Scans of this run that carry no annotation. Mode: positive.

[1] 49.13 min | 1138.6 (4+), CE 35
strong (>30%): 1994.0 1989.8 1981.3 1976.1 1965.1 1906.3
medium (5-30%): 1987.2 1973.4 1957.5 1941.1 1938.2 1871.9 1850.3 1238.0

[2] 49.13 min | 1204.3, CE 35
strong (>30%): 1186.9 1185.8 1178.3 1176.9 1168.9 1109.7 1105.7 1042.1
medium (5-30%): 1175.8 993.5 903.5 800.7 720.6 576.3

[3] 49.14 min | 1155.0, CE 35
strong (>30%): 1137.2 1105.5 1097.7 1055.5 1037.7 1002.8 877.5 793.4
medium (5-30%): 1138.0 1094.9 901.5 885.0 873.1 744.5

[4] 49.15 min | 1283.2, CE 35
strong (>30%): 1230.6 1157.6 1132.6 1066.2
medium (5-30%): 1264.7 1250.4 1206.0 1193.3 1151.4 1071.6 1064.1 995.8 744.5 611.4

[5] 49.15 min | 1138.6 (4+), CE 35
strong (>30%): 1989.1 1981.4 1980.2 1977.5 1934.6 1887.8 1238.3 1014.1
medium (5-30%): 1997.8 1992.8 1960.2 1189.2 1084.3 840.6

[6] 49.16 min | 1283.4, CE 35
strong (>30%): 1264.7 1212.7 1210.7 1206.8 1184.7 1151.9 1105.9 1090.3 1000.5 857.5 844.0 800.9 772.6
medium (5-30%): 490.5

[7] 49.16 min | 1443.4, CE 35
strong (>30%): 1417.3 1415.9 1415.1 1413.0 1404.8 1400.0 1382.8 1334.0 1326.7 1309.3 1308.6 1285.0 1280.0 1238.2

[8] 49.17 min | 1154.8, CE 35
strong (>30%): 1137.8 1137.0 1055.8 1054.6 1009.7 1008.8 713.4
medium (5-30%): 1136.2 1092.6 1037.6 992.4 927.8 907.9 668.5

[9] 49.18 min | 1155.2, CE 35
strong (>30%): 1137.4 1136.5 1129.8 1120.0 1119.2 1107.7 1056.0 1055.0 1038.5 1009.4 831.0 732.1
medium (5-30%): 1027.1 989.6

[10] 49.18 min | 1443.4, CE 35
strong (>30%): 1423.9 1414.7 1413.8 1405.2 1398.1 1372.2 1370.7 1345.6 1343.0 1300.0 1285.1 1284.2 1239.1 1238.5

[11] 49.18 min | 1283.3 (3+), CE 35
strong (>30%): 1986.9 1985.4 1980.9 1973.6 1962.4 1959.5
medium (5-30%): 1998.3 1977.3 1968.6 1965.9 1960.2 1941.9 1940.3 1828.0

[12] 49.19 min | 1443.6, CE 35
strong (>30%): 1415.0 1380.4 1286.2
medium (5-30%): 1407.9 1339.0 1285.2 1283.7 1260.6 1253.1 1202.9 1194.0 1085.3 993.7 714.7

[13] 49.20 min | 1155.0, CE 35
strong (>30%): 1137.9 1136.9 1136.2 1119.0 1055.4
medium (5-30%): 1120.1 1100.1 1097.1 1067.2 1037.6 1037.0 1007.8 980.6 430.7

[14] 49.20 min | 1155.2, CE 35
strong (>30%): 1138.0 1055.7 977.4 941.8 797.5 789.0 669.5 600.4
medium (5-30%): 1139.0 908.7 904.5 879.4 744.4 668.8

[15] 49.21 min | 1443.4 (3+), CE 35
strong (>30%): 1997.9 1990.5 1989.5 1982.7 1962.6 1913.0 1892.5 1882.7
medium (5-30%): 1978.2 1975.2 1972.1 1954.7 1948.2 1920.4

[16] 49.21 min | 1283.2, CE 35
strong (>30%): 1264.3 1263.3 1250.8 1244.0 1242.6 1238.9 1238.0 1230.9 1226.8 1125.5 1042.5 1006.4 947.3 917.1

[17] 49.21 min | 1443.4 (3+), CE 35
strong (>30%): 1989.9 1710.9 1680.4 1586.1 1543.2 1520.9 1484.7 1414.4
medium (5-30%): 1999.0 1996.6 1976.9 1492.9 1422.3 1283.4

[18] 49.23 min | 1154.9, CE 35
strong (>30%): 1137.4 1136.2 1055.8 1054.6
medium (5-30%): 1121.1 1077.8 1015.2 983.7 924.8 906.6 878.6 776.5 745.9 677.3

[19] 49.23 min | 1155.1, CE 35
strong (>30%): 1137.6 1118.1 1074.7 1062.3 1055.7 1053.4 924.4
medium (5-30%): 1134.6 1122.3 1095.8 1038.8 793.7 683.5 471.2

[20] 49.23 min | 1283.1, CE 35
strong (>30%): 1259.2 1258.1 1256.7 1238.1 1226.1 1211.7 1207.5 1206.8 1114.7
medium (5-30%): 1241.0 1120.5 789.1 742.6 573.3

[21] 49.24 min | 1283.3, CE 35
strong (>30%): 1265.8 1255.6 1230.6 1209.1
medium (5-30%): 1264.6 1251.1 1237.8 1152.8 829.4 736.8 723.6 660.7 633.3 583.2

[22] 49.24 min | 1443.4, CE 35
strong (>30%): 1423.4 1415.0 1414.2 1408.9 1383.5 1358.4 1338.5 1285.0 1279.3 1239.9 1239.0 1227.6 1207.5
medium (5-30%): 1069.7

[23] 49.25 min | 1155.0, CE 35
strong (>30%): 1137.9 1136.9 1119.8 1118.7 1096.6 1094.8 1074.7 1055.8 1054.3 1047.4 1037.7 1008.6 901.4 696.2

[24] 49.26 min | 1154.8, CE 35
strong (>30%): 1137.8 1136.8 1135.7 1055.7 1054.8
medium (5-30%): 1118.7 1054.0 1037.8 1035.8 1009.8 938.7 906.8 905.3 730.9

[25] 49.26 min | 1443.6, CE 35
strong (>30%): 1425.7 1414.5 1413.3 1411.9 1407.8 1405.9 1384.5 1380.6 1345.2 1283.3 1276.4 1261.2 1237.8
medium (5-30%): 1409.1

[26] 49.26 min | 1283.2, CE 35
strong (>30%): 1259.2 1255.0 1187.3 1153.9 1034.9 687.2 454.9
medium (5-30%): 1210.8 1167.9 1115.6 1094.9 977.8 847.3 465.9

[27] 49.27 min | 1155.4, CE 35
strong (>30%): 1128.9 1009.6 884.6 837.3
medium (5-30%): 1135.1 1101.0 1055.5 1037.3 1021.0 998.2 993.9 940.7 860.6 476.3

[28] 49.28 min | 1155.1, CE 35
strong (>30%): 1137.6 1136.9 1131.6 1120.4 1055.8 1037.5 1020.7 1008.8 989.4
medium (5-30%): 1135.8 1054.9 1009.6 984.1 901.8

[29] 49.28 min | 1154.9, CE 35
strong (>30%): 1136.8 1135.8 1131.2 1055.7 1054.7 906.6
medium (5-30%): 1142.4 1137.6 1130.1 1074.1 1053.8 1036.6 905.7 696.4

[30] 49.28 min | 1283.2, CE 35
strong (>30%): 1260.4 1258.8 1237.9 1230.6 898.8
medium (5-30%): 1258.1 1240.3 1200.6 1037.1 959.3 924.6 917.2 517.8 389.7

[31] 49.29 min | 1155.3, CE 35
strong (>30%): 1143.7 1137.8 1137.0 1119.5 1056.6 1036.8 939.6 917.3 600.7
medium (5-30%): 1054.8 679.5 668.6 646.6 459.1

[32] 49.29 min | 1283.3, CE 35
strong (>30%): 1230.5 1191.7 952.5 919.7 918.0 906.6 822.2 795.5 714.5
medium (5-30%): 1255.3 1201.8 1200.8 595.5 506.0

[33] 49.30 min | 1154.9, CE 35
strong (>30%): 1136.6 1135.7 1054.7 1008.8
medium (5-30%): 1137.9 1123.4 1055.7 1036.8 1035.6 1021.0 991.8 819.1 711.7 625.3

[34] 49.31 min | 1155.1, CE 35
strong (>30%): 1137.8 1136.9 1120.9 1119.2 1055.9
medium (5-30%): 1140.9 1130.4 1111.1 1036.8 1020.7 895.6 617.4 517.7 447.4

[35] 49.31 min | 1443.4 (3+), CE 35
strong (>30%): 1994.9 1918.3
medium (5-30%): 1991.9 1981.5 1966.5 1959.8 1949.2 1889.2 1865.6 1850.4
weak (<5%): 1979.6 1941.3 1902.7 1284.2

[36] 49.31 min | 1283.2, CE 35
strong (>30%): 1254.8 1225.1 1097.3 905.4 875.6 847.4
medium (5-30%): 1265.6 1258.3 1226.2 1201.7 1105.0 891.2 740.7 561.4

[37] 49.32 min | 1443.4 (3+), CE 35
strong (>30%): 1996.6 1961.3 1956.2 1680.3 1586.2 1543.2 1520.8 1422.0 1414.3 1283.4
medium (5-30%): 1981.3 1909.7 1710.5 1484.6

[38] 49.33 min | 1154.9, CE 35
strong (>30%): 1137.7 1136.7 1055.8
medium (5-30%): 1126.8 1117.9 1057.4 1054.7 1009.6 906.4 884.8 883.8 824.9 411.3 410.5

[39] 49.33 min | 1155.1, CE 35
strong (>30%): 1137.5 1136.8 1135.8 1120.2 1114.8 1087.9 1086.5 1068.3 1055.5 1038.1 1037.3 1008.5 921.7 585.4

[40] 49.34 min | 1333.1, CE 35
strong (>30%): 1315.5 1314.6 1203.8 1122.0 863.3
medium (5-30%): 1122.7

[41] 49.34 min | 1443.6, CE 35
strong (>30%): 1425.7 1421.7 1415.0 1401.1 1378.1 1365.1 1329.2 1297.2 1292.1
medium (5-30%): 1406.0 1331.6 1152.2 1086.0 837.8

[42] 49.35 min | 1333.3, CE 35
strong (>30%): 1314.8 1204.7 1204.1

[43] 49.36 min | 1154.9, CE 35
strong (>30%): 1138.0 1116.4 1055.8 1020.8
medium (5-30%): 1121.1 1054.7 1038.7 1035.4 991.9 984.0 923.8 813.1 636.4 621.4

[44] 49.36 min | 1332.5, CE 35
strong (>30%): 1315.7 1314.6 1204.6 1122.5

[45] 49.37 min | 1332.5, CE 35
strong (>30%): 1315.7 1314.8 1204.6 1203.6 1186.7 1122.8

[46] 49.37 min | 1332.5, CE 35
strong (>30%): 1315.7 1314.8 1122.6

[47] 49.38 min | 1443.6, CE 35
strong (>30%): 1420.7 1413.5 1408.0 1406.0 1332.9 1308.7 949.8 787.2
medium (5-30%): 1394.7 1385.0 1380.0 1315.0 1024.7 1021.8

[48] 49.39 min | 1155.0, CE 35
strong (>30%): 1137.7 1136.9 1128.4 1082.5 1055.7 1053.7 1037.9 964.3 879.1 877.1 725.1 698.3 668.6
medium (5-30%): 927.0

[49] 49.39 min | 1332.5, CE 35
strong (>30%): 1314.7
medium (5-30%): 1315.6 1121.5

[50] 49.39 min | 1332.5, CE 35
strong (>30%): 1315.8 1288.1 1204.7 1203.8 1122.1
medium (5-30%): 1314.8

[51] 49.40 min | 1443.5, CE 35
strong (>30%): 1421.9 1415.6 1414.9 1412.7 1405.0 1383.2 1381.4 1366.0 1316.0 1284.9 1284.0 1277.1 1267.4 1199.5

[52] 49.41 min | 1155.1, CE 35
strong (>30%): 1142.7 1137.7 1136.8 1120.9 1106.7 1095.7 1084.0 1073.4 1055.9 1034.7 1028.4 1004.9 866.5 626.4

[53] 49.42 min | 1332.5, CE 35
strong (>30%): 1315.6 1314.7 1221.7 1122.7

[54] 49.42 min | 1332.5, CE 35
strong (>30%): 1308.2 1277.5 1263.3 1162.6

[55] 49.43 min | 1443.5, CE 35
strong (>30%): 1427.1 1414.9 1392.5
medium (5-30%): 1408.0 1406.9 1349.7 1336.1 1283.2 1256.5 1238.6 1207.1 1198.8 1009.6 690.2

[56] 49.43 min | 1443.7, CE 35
strong (>30%): 1428.4 1425.8 1415.6 1414.9 1381.0 1380.4 1378.8 1361.1 1335.9 1293.8 1230.5 1164.3 1151.9 978.1

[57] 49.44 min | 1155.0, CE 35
strong (>30%): 1137.8 1137.1 1095.2 1092.3 1055.9
medium (5-30%): 1109.5 1054.6 1052.6 1037.6 924.0 922.9 766.0 473.2 331.3

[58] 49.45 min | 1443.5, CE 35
strong (>30%): 1416.2 1415.1 1413.0 1409.3 1379.1 1321.2 1310.7 1285.2 1283.4 1271.9 1239.1 1231.4 1060.1 874.7

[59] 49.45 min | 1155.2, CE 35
strong (>30%): 1137.8 1136.9 1130.4 1097.5 1055.8
medium (5-30%): 1129.7 1054.7 1009.4 982.7 923.6 894.8 773.5 617.5 548.4

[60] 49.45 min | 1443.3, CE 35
strong (>30%): 1414.8
medium (5-30%): 1426.0 1424.6 1407.8 1348.4 1307.6 1300.6 654.9
weak (<5%): 1343.7 1340.8 1316.2 1119.2 978.8 643.1

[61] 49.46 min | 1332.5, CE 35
strong (>30%): 1302.7 1122.4

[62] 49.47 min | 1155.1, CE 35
strong (>30%): 1137.9 1122.8 1045.8 1037.1 983.5 925.8 727.9
medium (5-30%): 1112.2 1111.4 1076.9 1056.8 1038.0 1021.0 914.6

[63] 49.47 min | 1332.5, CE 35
strong (>30%): 1315.1 1203.7 1202.7 1122.6

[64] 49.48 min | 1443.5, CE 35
strong (>30%): 1427.0 1423.4 1416.6 1415.1 1412.9 1404.4 1386.7 1383.5 1262.0 1239.5 1238.7 1174.8 1133.5 863.7

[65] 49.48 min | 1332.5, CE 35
strong (>30%): 1288.1 1204.7 1038.9

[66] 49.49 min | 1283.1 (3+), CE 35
strong (>30%): 1998.6 1995.6 1986.5 1984.5 1983.2 1976.0 1971.0 1965.2 1951.8 1922.5 1873.5
medium (5-30%): 1990.6 1963.8 1944.2

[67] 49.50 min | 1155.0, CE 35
strong (>30%): 1137.0 1130.4 1128.4 1125.4 1072.7 1054.7
medium (5-30%): 1076.0 1056.5 1055.5 1044.7 1009.2 1008.1 987.4 927.1

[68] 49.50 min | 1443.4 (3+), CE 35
strong (>30%): 1954.9
medium (5-30%): 1999.6 1997.6 1990.6 1981.7 1980.6 1979.0 1978.1 1972.6 1965.1 1961.7 1958.3 1954.2 1952.8

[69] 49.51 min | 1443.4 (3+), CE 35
strong (>30%): 1973.5 1543.2
medium (5-30%): 1992.1 1984.6 1982.4 1964.8 1931.7 1925.6 1918.4 1869.0 1680.5 1586.2 1520.8 1414.5

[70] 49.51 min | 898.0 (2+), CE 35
strong (>30%): 1180.6 832.6 791.2
medium (5-30%): 1422.7 1294.7 1293.6 1181.7 1017.6 961.7 960.5 835.4 824.1 776.1 615.4

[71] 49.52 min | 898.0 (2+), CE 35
strong (>30%): 1293.8 1180.7 960.6 832.4 791.0
medium (5-30%): 1422.9 1017.6 835.4 823.5 818.5 775.9 704.5 615.4
weak (<5%): 948.6

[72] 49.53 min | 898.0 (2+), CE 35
strong (>30%): 1180.8 960.6 832.4 791.0
medium (5-30%): 1422.8 1293.7 1017.5 880.1 847.5 835.5 823.6 775.9 725.5 615.3

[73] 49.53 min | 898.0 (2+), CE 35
strong (>30%): 1180.6 832.7 791.2
medium (5-30%): 1422.7 1294.7 1293.7 1181.7 1017.6 961.6 960.5 835.4 823.7 776.0 615.5

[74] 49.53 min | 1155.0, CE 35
strong (>30%): 1137.9 1136.7 1119.5 1055.8 1054.7 760.9
medium (5-30%): 1128.0 1125.0 1094.7 1087.2 1046.2 953.7 878.5 794.6

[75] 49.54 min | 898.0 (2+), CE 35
strong (>30%): 832.7 791.2
medium (5-30%): 1294.7 1293.7 1181.6 1180.7 961.6 960.6 835.4 833.6 823.8 818.8 776.1 615.3

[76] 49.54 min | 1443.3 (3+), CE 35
strong (>30%): 1998.3 1995.4 1994.0 1991.6 1990.6 1973.0 1933.8
medium (5-30%): 1981.8 1971.3 1963.8 1948.6 1947.3 1932.3 1925.0

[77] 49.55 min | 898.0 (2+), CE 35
strong (>30%): 1293.7 1180.6 960.5 832.5 791.0
medium (5-30%): 1422.8 1017.6 880.1 847.5 835.4 823.6 778.6 775.9 615.3

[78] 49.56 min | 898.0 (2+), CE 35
strong (>30%): 1180.6 832.7 791.2
medium (5-30%): 1422.8 1294.7 1293.7 1181.7 1017.5 961.7 960.6 835.4 823.7 776.2 615.3

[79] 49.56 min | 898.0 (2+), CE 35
strong (>30%): 1180.6 960.6 833.1 832.5 791.6 791.0 776.1
medium (5-30%): 1294.7 1293.7 1181.7 961.6 835.4 823.7 615.4

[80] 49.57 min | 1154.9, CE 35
strong (>30%): 1136.9 1118.3 1113.0 1055.1 1037.7 1006.8 990.9 907.7 900.7 864.4 824.6 811.7 736.7 519.1

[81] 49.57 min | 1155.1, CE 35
strong (>30%): 1139.9 1137.8 1136.7 1131.7 1124.0 1117.4 1109.0 1036.5
medium (5-30%): 1055.8 1042.7 1037.6 997.7 937.9 696.7

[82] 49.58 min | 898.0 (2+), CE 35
strong (>30%): 1180.6 960.6 833.1 832.5 791.3
medium (5-30%): 1422.7 1294.7 1293.7 1181.7 961.6 835.3 823.8 776.1 615.3

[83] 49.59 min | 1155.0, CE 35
strong (>30%): 1137.7 1136.7 1069.8 1055.7 1009.4 624.5 549.1 411.5
medium (5-30%): 1095.7 1037.8 944.7 873.1 830.7 487.7

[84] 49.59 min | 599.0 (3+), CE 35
strong (>30%): 832.6 791.1
medium (5-30%): 775.9 725.5 668.9 647.3 555.3 527.5
weak (<5%): 823.6 782.0 711.7 521.6 484.1 480.9

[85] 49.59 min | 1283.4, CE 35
strong (>30%): 1260.4 1256.0
medium (5-30%): 1264.7 1254.6 1246.4 1210.2 1194.1 1130.7 1104.3 969.6 894.0 871.2 736.9 625.6

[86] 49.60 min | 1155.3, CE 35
strong (>30%): 1138.6 1136.5 1026.7 1023.5 1021.0 1009.5 1008.7 1006.3 942.5 922.0 907.9 878.6 738.2 471.5

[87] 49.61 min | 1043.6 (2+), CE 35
strong (>30%): 1986.3 1971.6 1958.0 1918.8
medium (5-30%): 1994.3 1987.2 1979.4 1977.3 1973.8 1962.0 1950.4 1939.1 1933.5 1915.7

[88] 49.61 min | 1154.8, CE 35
strong (>30%): 1137.7 1135.9 1118.4 1094.8 1055.8 1037.6 1020.7 979.7 977.6 920.8 908.5 811.8 780.7
medium (5-30%): 1137.0

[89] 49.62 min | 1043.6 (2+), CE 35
strong (>30%): 1998.3 1983.2 1944.3 1924.2
medium (5-30%): 1992.6 1978.8 1975.4 1962.7 1961.5 1957.3 1941.2 1917.9 1888.3 1844.4

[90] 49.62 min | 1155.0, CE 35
strong (>30%): 1137.5 1136.7 1055.8 999.9
medium (5-30%): 1141.4 1041.9 1037.6 988.9 953.4 923.8 907.9 708.5 654.5 621.6

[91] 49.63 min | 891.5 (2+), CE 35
strong (>30%): 1057.6 725.5 707.5
medium (5-30%): 1779.5 1769.6 1680.7 1556.9 1307.7 1268.8 867.5 831.7 817.1 612.8 475.4

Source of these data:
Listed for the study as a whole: food metagenome, blank sample
Mass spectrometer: LTQ-FT (Thermo Fisher Scientific)
Sample: organism: food metagenome; food: Cheese (Parmesan)
Study: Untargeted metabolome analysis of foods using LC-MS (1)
